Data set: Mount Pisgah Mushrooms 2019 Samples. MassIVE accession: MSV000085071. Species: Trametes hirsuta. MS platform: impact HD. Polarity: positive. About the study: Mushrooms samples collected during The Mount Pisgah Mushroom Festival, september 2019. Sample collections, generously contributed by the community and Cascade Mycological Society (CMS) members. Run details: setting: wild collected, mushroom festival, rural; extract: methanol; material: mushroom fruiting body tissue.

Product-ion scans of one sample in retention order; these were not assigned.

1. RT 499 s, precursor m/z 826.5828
strong, >30%: 758.5917, 671.5206, 759.5953. medium, 5-30%: 672.5263, 684.5555, 760.5998, 673.5339. weak, <5%: 685.5444, 823.5309, 699.5276, 761.6027, 737.6174, 685.5916, 393.2740, 738.6143, 420.3386, 197.0597, 674.5411.

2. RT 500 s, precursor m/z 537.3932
strong, >30%: 537.3926. medium, 5-30%: 282.2671. weak, <5%: 184.9617, 369.1888, 176.0453, 311.2816, 204.0461, 363.1618, 251.1083, 299.2910, 371.1538, 283.2708, 80.9167, 361.1779, 293.1620.

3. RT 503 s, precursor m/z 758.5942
strong, >30%: 671.5235, 758.5934, 672.5270. medium, 5-30%: 684.5560, 673.5314, 685.5601. weak, <5%: 415.2774, 393.2923, 391.2754, 500.3911, 420.3363, 655.5295, 699.5244, 319.2504, 686.5624, 674.5347, 498.3740, 113.0331, 369.2928, 416.2763, 699.5742, 502.3452, 700.5217.

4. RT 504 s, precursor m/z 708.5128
strong, >30%: 551.3270, 607.3928, 495.2632, 663.4542, 608.3965, 664.4593, 552.3304. medium, 5-30%: 496.2681, 439.1987, 474.3710, 446.3454, 665.4603, 609.4039, 553.3384, 470.3428, 236.1332. weak, <5%: 475.3855, 378.2904, 472.3542, 447.3396, 497.2664, 208.1004, 440.2089, 674.6114, 437.1858, 172.0759, 116.0448, 705.5392.

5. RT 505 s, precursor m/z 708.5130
strong, >30%: 551.3264, 607.3918, 495.2620, 663.4547, 608.3954, 664.4612, 552.3301. medium, 5-30%: 496.2637, 439.2003, 665.4625, 446.3438, 553.3332, 609.3939, 440.2015, 705.5176, 497.2656, 474.3772. weak, <5%: 208.0988, 383.1332, 236.1351, 447.3517, 470.3658, 470.3406, 472.3652, 674.6179, 475.3740, 706.5153, 675.6211.

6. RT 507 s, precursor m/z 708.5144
strong, >30%: 607.3909, 551.3262, 663.4536, 495.2650, 608.3947, 664.4611, 552.3293. medium, 5-30%: 496.2672, 439.2004, 665.4589, 446.3422, 609.3971, 474.3708. weak, <5%: 497.2733, 708.5233, 208.1003, 553.3403, 472.3569, 674.6058, 470.3435, 675.6083, 447.3459, 440.2061, 554.3420, 705.5082, 236.1355, 172.0782, 475.3880.

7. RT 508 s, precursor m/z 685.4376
strong, >30%: 685.4377. weak, <5%: 683.4362.

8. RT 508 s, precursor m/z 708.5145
strong, >30%: 607.3909, 551.3268, 495.2630, 663.4553, 608.3938, 664.4579, 552.3289. medium, 5-30%: 496.2657, 439.1957, 665.4576, 609.3992, 497.2683, 553.3322. weak, <5%: 440.2032, 708.5129, 446.3436, 474.3774, 610.4109, 383.1391, 208.1035, 378.2909, 666.4630, 447.3432, 236.1331, 470.3459, 706.5039, 471.3345, 363.1659.

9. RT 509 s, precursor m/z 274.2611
strong, >30%: 274.2605. medium, 5-30%: 256.2533, 106.0590, 191.0692, 254.2355, 105.0417, 231.1046, 230.1256. weak, <5%: 70.0334, 121.0794.

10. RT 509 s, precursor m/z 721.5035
strong, >30%: 685.4378. medium, 5-30%: 551.3281, 607.3883, 495.2625, 663.4553, 718.4478, 686.4434, 460.3565, 552.3290, 623.4952. weak, <5%: 664.4565, 621.4833, 719.4556, 608.3935, 599.4982, 601.5179, 120.9410, 496.2639, 624.4972, 236.1351, 439.1994, 622.4821, 461.3610, 462.2101, 461.1959, 703.4398, 625.5090, 602.5242.

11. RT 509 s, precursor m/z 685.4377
strong, >30%: 685.4379. weak, <5%: 683.4333.

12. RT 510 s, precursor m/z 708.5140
strong, >30%: 551.3275, 607.3909, 495.2632, 663.4553, 608.3939, 664.4575, 552.3293. medium, 5-30%: 496.2648, 439.1974, 609.3995, 665.4598, 553.3327. weak, <5%: 440.2024, 497.2682, 708.5103, 446.3449, 474.3753, 705.5029, 607.3182, 383.1344, 610.4039, 666.4667, 236.1296.

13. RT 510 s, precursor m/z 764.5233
strong, >30%: 762.6268, 101.0430, 500.3917. medium, 5-30%: 498.3762, 761.6047, 673.5304, 674.5300, 236.1342, 501.3954, 499.3784. weak, <5%: 675.5370, 760.6035, 482.3817, 686.5610, 480.3612, 576.5015, 104.0796, 687.5715, 162.0900, 102.0402, 163.9844, 106.0432, 481.3614, 502.4005, 99.0653, 672.5281, 102.1006, 551.3156.

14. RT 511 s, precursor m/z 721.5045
strong, >30%: 685.4362. medium, 5-30%: 718.4513, 607.3880, 551.3240, 663.4583, 460.3583, 495.2607, 719.4620, 621.4817, 623.4993, 686.4410, 608.3911, 601.5179, 622.4910, 624.5027, 599.5037, 552.3267. weak, <5%: 664.4510, 498.3805, 461.2083, 439.2022, 496.2710, 625.5085, 438.1975, 135.0922, 109.0760, 461.3680, 437.2007.

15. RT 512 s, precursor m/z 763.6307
strong, >30%: 673.5302, 760.6017, 763.6312, 672.5241, 500.3903. medium, 5-30%: 498.3753, 674.5322, 761.6043, 101.0433, 686.5625, 501.3944, 236.1348, 759.5978, 575.5035, 685.5571, 499.3765, 480.3652, 482.3800. weak, <5%: 671.5211, 701.5275, 675.5317, 502.3907, 417.2878, 416.2836, 102.0459, 393.2906, 200.1092, 237.1369.

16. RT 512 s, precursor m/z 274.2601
strong, >30%: 274.2603. medium, 5-30%: 256.2495, 106.0580, 88.0472. weak, <5%: 115.0276, 230.1239, 254.2352.

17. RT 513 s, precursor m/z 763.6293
strong, >30%: 673.5306, 760.6002, 763.6318, 500.3894, 672.5245. medium, 5-30%: 761.6005, 498.3732, 674.5331, 686.5656, 236.1324, 101.0439, 501.3945, 759.5983, 480.3610, 685.5597, 482.3809, 499.3798. weak, <5%: 671.5276, 687.5672, 575.5047, 675.5442, 760.4774, 502.3951, 701.5272, 144.0774, 392.2807, 602.5316, 416.2824.

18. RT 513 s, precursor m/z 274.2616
strong, >30%: 274.2605. medium, 5-30%: 256.2504, 106.0589, 254.2285, 230.1219. weak, <5%: 145.0505, 230.2352.

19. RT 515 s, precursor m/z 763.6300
strong, >30%: 673.5297, 760.6005, 763.6315, 672.5245, 500.3921. medium, 5-30%: 761.6084, 498.3731, 674.5316, 686.5617, 236.1324, 501.3962, 759.5980, 499.3748, 101.0425, 685.5575, 482.3813. weak, <5%: 575.5032, 671.5261, 480.3663, 675.5496, 576.5090, 701.5246, 687.5660, 395.2988, 416.2781, 144.0801, 391.2737, 483.3832.

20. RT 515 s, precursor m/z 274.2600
strong, >30%: 274.2608. medium, 5-30%: 256.2520, 184.9607, 106.0579, 218.0909, 230.1262, 254.2451, 233.1169.

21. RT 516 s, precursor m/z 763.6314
strong, >30%: 673.5298, 760.6012, 763.6290, 672.5289, 500.3922. medium, 5-30%: 498.3744, 761.6061, 674.5326, 686.5641, 236.1334, 501.3928, 759.5974, 499.3792, 482.3785, 101.0441. weak, <5%: 685.5568, 480.3609, 675.5352, 393.2806, 671.5253, 575.5051, 483.3876, 481.3649, 416.2789, 657.5533, 687.5670, 394.2989, 602.5128.

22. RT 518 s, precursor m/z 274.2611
strong, >30%: 274.2605. medium, 5-30%: 256.2513, 88.0460, 106.0579, 70.0323, 230.2325, 205.0812, 184.9598. weak, <5%: 117.0482, 191.0685.

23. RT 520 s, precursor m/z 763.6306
strong, >30%: 673.5290, 760.5985, 763.6295, 500.3921, 672.5264. medium, 5-30%: 498.3754, 686.5618, 674.5358, 761.6025, 236.1358, 501.3916, 685.5593, 480.3611, 759.5987, 482.3808, 671.5190, 101.0456, 499.3800, 575.4994. weak, <5%: 687.5583, 393.2883, 576.5103, 701.5227, 675.5377, 760.4797, 394.2973, 416.2757, 502.3934.

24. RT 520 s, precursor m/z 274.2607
strong, >30%: 274.2598. medium, 5-30%: 256.2494, 88.0458, 102.0626, 106.0592, 184.9614, 230.1192, 230.2332. weak, <5%: 233.1126.

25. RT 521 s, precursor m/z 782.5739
strong, >30%: 184.0537. medium, 5-30%: 697.5403, 782.5753, 698.5462. weak, <5%: 185.0573, 207.9814, 739.4318, 710.5778, 695.5214, 699.5471, 711.5753, 124.9781.

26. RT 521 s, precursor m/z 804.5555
strong, >30%: 804.5562, 146.9590, 621.4880, 745.4786, 622.4919, 599.5036. medium, 5-30%: 746.4870, 559.5165, 600.5071, 86.0673, 623.4904, 747.4812, 560.5239, 717.4589, 465.2290, 736.6068, 718.4520. weak, <5%: 739.4304, 765.4405, 744.5770, 147.9625, 162.0258, 164.9674, 342.2055, 474.3672, 95.0589, 502.3178, 524.3016.

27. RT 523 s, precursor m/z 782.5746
strong, >30%: 184.0539. medium, 5-30%: 697.5398, 185.0577, 782.5773, 698.5361. weak, <5%: 207.9810, 739.4318, 124.9745, 710.5654, 695.5199, 699.5505.

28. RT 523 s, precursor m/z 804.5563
strong, >30%: 621.4874, 804.5576, 146.9588, 745.4845, 622.4891, 746.4896, 559.5171. medium, 5-30%: 599.5004, 600.5054, 560.5194, 736.6167, 465.2323, 86.0656, 747.4940, 623.4868. weak, <5%: 717.4465, 765.4400, 461.1998, 718.4434, 502.3284, 767.4475, 763.4338, 748.5074, 561.5169, 263.2282, 802.8826, 717.4043, 421.2336.

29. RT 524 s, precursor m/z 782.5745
strong, >30%: 184.0538. medium, 5-30%: 697.5400, 782.5754, 698.5421. weak, <5%: 185.0569, 207.9807, 710.5682, 739.4296, 186.0582, 699.5455, 124.9740, 711.5844, 559.5216, 86.0681, 740.4379.

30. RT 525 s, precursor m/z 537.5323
strong, >30%: 282.2661. medium, 5-30%: 281.2816, 299.2935, 283.2690, 300.2972. weak, <5%: 284.2721, 535.3309, 537.5323, 499.2763, 310.2981, 184.9585, 176.0452, 535.2691, 254.2385, 121.0383, 191.0500, 105.0417, 204.0440.
